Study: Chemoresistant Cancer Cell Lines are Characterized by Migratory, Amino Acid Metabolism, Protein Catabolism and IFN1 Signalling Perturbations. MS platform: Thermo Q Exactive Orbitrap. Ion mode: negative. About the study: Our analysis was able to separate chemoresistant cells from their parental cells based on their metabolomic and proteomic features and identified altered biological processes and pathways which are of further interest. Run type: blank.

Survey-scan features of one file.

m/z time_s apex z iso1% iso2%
101.0604 4 1.8e5 - - -
241.8164 7 1.7e5 - - -
214.8140 7 1.3e5 - - -
230.7893 8 2.7e5 - - -
171.1022 9 2.2e5 - - -
202.8996 10 1.6e5 - - -
250.0361 11 2.1e5 - - -
310.7139 11 1.9e5 - - -
396.6932 12 3.2e5 - - -
499.5606 12 2.1e5 - - -
487.3050 12 2.1e5 - - -
205.8518 12 1.7e5 - - -
163.8816 14 1.5e5 - - -
200.1733 14 1.4e5 - - -
411.6929 15 1.6e5 - - -
481.5954 16 2.4e5 - - -
318.6886 17 1.8e5 - - -
202.8994 17 1.6e5 - - -
119.9513 18 1.9e5 - - -
174.9855 19 1.4e5 - - -
154.0870 20 1.3e5 - - -
117.0190 21 2.0e5 - - -
324.7569 21 1.3e5 - - -
138.9259 21 1.8e5 - - -
189.8372 21 1.4e5 - - -
232.7946 22 3.7e5 - - -
134.8496 22 1.9e5 - - -
290.0122 22 1.9e5 - - -
257.7847 23 3.1e5 - - -
301.7319 23 2.8e5 - - -
220.7901 23 2.5e5 - - -
121.0292 23 1.8e5 - - -
408.6919 23 1.7e5 - - -
221.8615 24 2.5e5 - - -
132.8498 24 2.3e5 - - -
184.9675 24 1.9e5 - - -
232.7319 25 3.1e5 - - -
310.7138 25 2.5e5 - - -
406.6604 25 2.0e5 - - -
177.0918 25 2.0e5 - - -
408.6307 25 2.0e5 - - -
114.0556 25 1.8e5 - - -
294.7985 26 3.2e5 - - -
232.8097 26 2.9e5 - - -
115.0397 26 2.2e5 - - -
132.8857 26 2.1e5 - - -
134.8837 26 2.1e5 - - -
230.7893 27 3.1e5 - - -
132.8779 27 2.2e5 - - -
218.8582 27 1.9e5 - - -
139.8967 27 1.5e5 - - -
116.9306 27 1.4e5 - - -
320.7611 28 2.0e5 - - -
480.6224 28 1.7e5 - - -
741.5007 30 2.2e5 - - -
212.8447 31 2.4e5 - - -
234.7290 31 2.2e5 - - -
213.8378 31 1.9e5 - - -
485.5912 31 1.6e5 - - -
232.7437 31 3.0e5 - - -
131.0904 31 2.5e5 - - -
232.8026 32 3.4e5 - - -
294.7303 32 2.2e5 - - -
225.1491 32 1.8e5 - - -
501.5589 33 3.2e5 - - -
154.0872 33 1.9e5 - - -
122.9672 34 2.0e5 - - -
101.0605 34 1.8e5 - - -
269.2482 34 1.5e5 - - -
487.3051 35 2.0e5 - - -
183.1386 35 1.7e5 - - -
132.8779 36 2.5e5 - - -
219.8633 36 2.4e5 - - -
477.6280 36 2.4e5 - - -
656.4892 36 2.1e5 - - -
332.6385 37 2.4e5 - - -
365.7310 38 2.3e5 - - -
232.8083 39 2.6e5 - - -
317.7616 39 2.4e5 - - -
212.8250 39 2.3e5 - - -
503.5565 39 2.3e5 - - -
139.8966 39 1.6e5 - - -
116.8932 39 1.3e5 - - -
650.4943 40 3.1e5 - - -
672.4561 40 2.8e5 - - -
634.3451 40 2.6e5 - - -
116.8940 40 2.2e5 - - -
232.7391 41 5.6e5 - - -
215.8360 41 2.8e5 - - -
479.6592 41 2.3e5 - - -
493.5957 41 2.2e5 - - -
498.5861 41 2.0e5 - - -
499.5607 41 1.9e5 - - -
114.0558 41 2.2e5 - - -
216.8597 42 2.1e5 - - -
168.0498 43 1.5e5 - - -
219.8634 44 2.1e5 - - -
741.4999 44 2.1e5 - - -
143.9188 44 2.0e5 - - -
131.0904 45 2.1e5 - - -
